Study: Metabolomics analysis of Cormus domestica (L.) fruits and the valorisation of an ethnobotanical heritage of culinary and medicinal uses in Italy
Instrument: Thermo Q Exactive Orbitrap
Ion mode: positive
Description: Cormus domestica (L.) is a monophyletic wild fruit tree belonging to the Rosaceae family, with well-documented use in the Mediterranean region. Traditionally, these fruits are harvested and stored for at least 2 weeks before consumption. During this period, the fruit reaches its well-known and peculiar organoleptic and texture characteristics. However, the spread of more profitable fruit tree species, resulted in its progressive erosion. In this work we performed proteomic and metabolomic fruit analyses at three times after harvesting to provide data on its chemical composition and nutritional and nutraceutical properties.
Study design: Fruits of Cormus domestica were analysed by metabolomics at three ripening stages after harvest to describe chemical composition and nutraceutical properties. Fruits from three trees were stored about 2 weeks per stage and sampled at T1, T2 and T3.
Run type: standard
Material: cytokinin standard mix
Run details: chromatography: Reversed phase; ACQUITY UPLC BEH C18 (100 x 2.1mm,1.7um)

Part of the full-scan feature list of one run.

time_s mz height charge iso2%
777 210.9054 4.0e5 - -
777 255.1488 3.4e5 - -
777 162.9913 1.5e6 - -
777 141.9583 1.2e6 - -
777 156.9539 6.3e5 - -
777 153.0519 4.7e5 - -
777 136.9693 3.6e5 - -
777 346.8799 3.1e5 - -
777 278.8928 5.4e5 - -
777 289.9251 4.5e5 - -
777 121.0526 3.7e5 - -
777 269.1721 3.3e5 - -
777 178.0102 3.0e5 - -
778 111.0204 5.1e5 - -
778 155.1539 4.0e5 - -
778 381.2970 2.7e5 - -
778 133.0393 7.1e5 - -
778 384.8710 4.8e5 - -
778 87.0829 4.7e5 - -
778 155.0675 4.1e5 - -
778 167.0668 3.7e5 - -
778 241.1043 3.6e5 - -
778 372.3183 3.3e5 - -
778 187.0937 2.8e5 - -
778 211.1437 3.1e5 - -
779 149.0057 1.3e6 - -
779 252.9604 4.3e5 - -
779 418.8792 1.0e6 - -
779 486.8665 8.1e5 - -
779 107.0370 7.3e5 - -
779 554.8542 5.5e5 - -
779 239.0886 4.6e5 - -
779 249.1843 4.5e5 - -
779 120.0558 3.6e5 - -
779 172.9703 3.5e5 - -
779 170.9573 7.0e5 - -
779 133.0291 6.5e5 - -
779 622.8414 4.2e5 - -
780 100.0755 4.0e5 - -
780 380.8751 1.1e6 - -
780 327.1774 9.0e5 - -
780 173.0355 4.4e5 - -
780 297.1670 4.0e5 - -
780 304.8563 4.0e5 - -
780 305.2449 3.5e5 - -
780 166.0611 2.3e6 - -
780 350.8919 1.7e6 - -
780 442.8454 7.7e5 - -
780 196.0135 4.3e5 - -
780 227.9692 4.3e5 - -
780 282.9047 2.1e6 - -
780 230.9659 6.3e5 - -
780 87.0830 3.4e5 - -
781 116.9812 2.0e6 - -
781 341.1567 9.6e5 - -
781 841.7242 8.6e5 - -
781 378.8539 5.8e5 - -
781 510.8330 5.8e5 - -
781 106.9997 4.1e5 - -
781 152.0457 7.3e5 - -
781 193.0553 6.6e5 - -
781 123.0500 5.0e5 - -
781 444.8424 5.0e5 - -
781 425.2140 1.1e6 - -
781 280.2632 7.9e5 - -
781 110.0085 7.5e5 - -
781 314.9308 6.9e5 - -
781 139.0632 5.2e5 - -
781 338.3414 4.3e5 - -
782 214.9171 1.5e6 - -
782 374.8583 1.4e6 - -
782 138.9892 1.1e6 - -
782 376.8551 8.5e5 - -
782 591.4948 7.2e5 - -
782 261.9190 4.7e5 - -
782 119.0551 2.3e6 - -
782 166.0641 7.5e5 - -
782 103.9778 5.9e5 - -
782 278.9698 2.1e6 - -
782 163.0274 1.7e6 - -
782 248.8964 1.4e6 - -
782 131.0013 1.4e6 - -
782 235.0848 1.3e6 - -
782 310.8669 1.3e6 - -
782 151.0813 1.2e6 - -
782 294.9043 1.0e6 - -
782 264.9541 8.2e5 - -
782 150.0082 5.9e5 - -
782 816.7114 5.9e5 - -
782 283.2628 4.3e5 - -
783 144.0323 1.1e6 - -
783 209.0330 1.1e6 - -
783 223.0485 8.6e5 - -
783 112.0068 6.5e5 - -
783 296.9028 6.4e5 - -
783 169.0830 5.9e5 - -
783 71.9880 5.0e5 - -
783 117.9819 1.3e6 - -
783 210.9364 1.2e6 - -
783 400.8679 5.7e5 - -
783 203.0587 2.0e6 - -
783 308.8681 1.9e6 - -
783 246.8976 1.8e6 - -
783 174.9665 1.6e6 - -
783 191.0224 1.6e6 - -
783 88.9527 1.5e6 - -
783 157.0018 1.0e6 - -
783 136.0041 7.0e5 - -
783 142.9555 6.8e5 - -
783 585.3544 6.2e5 - -
783 345.9825 5.2e5 - -
784 242.8795 1.7e6 - -
784 176.0226 1.5e6 - -
784 290.9175 1.5e6 - -
784 193.9954 1.2e6 - -
784 292.9074 1.0e6 - -
784 462.7919 1.0e6 - -
784 311.9364 7.9e5 - -
784 185.0311 7.0e5 - -
784 208.9395 2.4e6 - -
784 153.0429 1.5e6 - -
784 190.0383 1.3e6 - -
784 617.5107 1.2e6 - -
784 195.0173 1.1e6 - -
784 192.9756 9.9e5 - -
784 317.9116 9.8e5 - -
784 130.9650 8.7e5 - -
784 124.9756 8.2e5 - -
784 138.9514 7.6e5 - -
784 370.9232 7.6e5 - -
784 279.0930 7.3e5 - -
784 290.9542 7.2e5 - -
784 135.9924 5.7e5 - -
784 416.3728 1.8e6 - -
784 148.9737 1.2e6 - -
784 292.9161 1.0e6 - -
784 460.7952 9.8e5 - -
784 180.9999 9.1e5 - -
784 212.9352 8.4e5 - -
784 91.9562 7.4e5 - -
784 368.8563 6.7e5 - -
784 186.0071 5.0e5 - -
785 155.0007 2.2e6 - -
785 428.8292 1.8e6 - -
785 110.9227 1.8e6 - -
785 279.9104 1.6e6 - -
785 332.8345 9.4e5 - -
785 152.9690 1.9e6 - -
785 436.3416 1.8e6 1 -
785 164.0011 1.5e6 - -
785 167.9826 1.1e6 - -
785 815.7090 1.1e6 - -
785 464.7906 1.1e6 - -
785 430.8264 9.8e5 - -
785 208.0028 8.3e5 - -
785 309.8693 7.3e5 - -
785 410.7859 6.0e5 - -
785 217.1431 5.4e5 - -
785 426.8309 1.9e6 - -
785 406.7901 1.8e6 - -
785 184.9951 1.7e6 - -
785 362.8638 1.7e6 - -
785 109.9585 1.7e6 - -
785 366.8586 1.6e6 - -
785 256.8943 1.6e6 - -
785 324.2165 1.5e6 - -
785 286.9586 1.5e6 - -
785 210.0066 1.4e6 - -
785 338.2318 1.4e6 - -
785 318.8555 1.4e6 - -
785 154.9678 1.3e6 - -
785 137.9525 1.0e6 - -
785 169.9799 1.0e6 - -
785 258.8913 9.7e5 - -
785 464.3727 9.6e5 - -
785 288.9558 9.5e5 - -
785 338.8978 9.5e5 - -
785 154.9644 8.0e5 - -
785 388.8410 7.2e5 - -
785 157.9787 7.1e5 - -
785 187.9748 6.6e5 - -
785 171.9755 6.0e5 - -
786 146.9484 2.1e6 - -
786 110.9781 1.9e6 - -
786 174.9674 1.9e6 - -
786 424.8341 1.8e6 - -
786 98.9611 1.8e6 - -
786 394.8080 1.8e6 - -
786 305.8737 1.7e6 - -
786 131.9951 1.6e6 - -
786 262.8496 1.4e6 - -
786 112.9215 1.4e6 - -
786 318.8799 1.3e6 - -
786 320.8688 1.1e6 - -
786 113.0959 1.0e6 - -
786 402.7953 9.6e5 - -
786 348.8845 8.4e5 - -
786 312.9234 8.2e5 - -
786 133.9906 8.1e5 - -
786 142.9433 7.8e5 - -
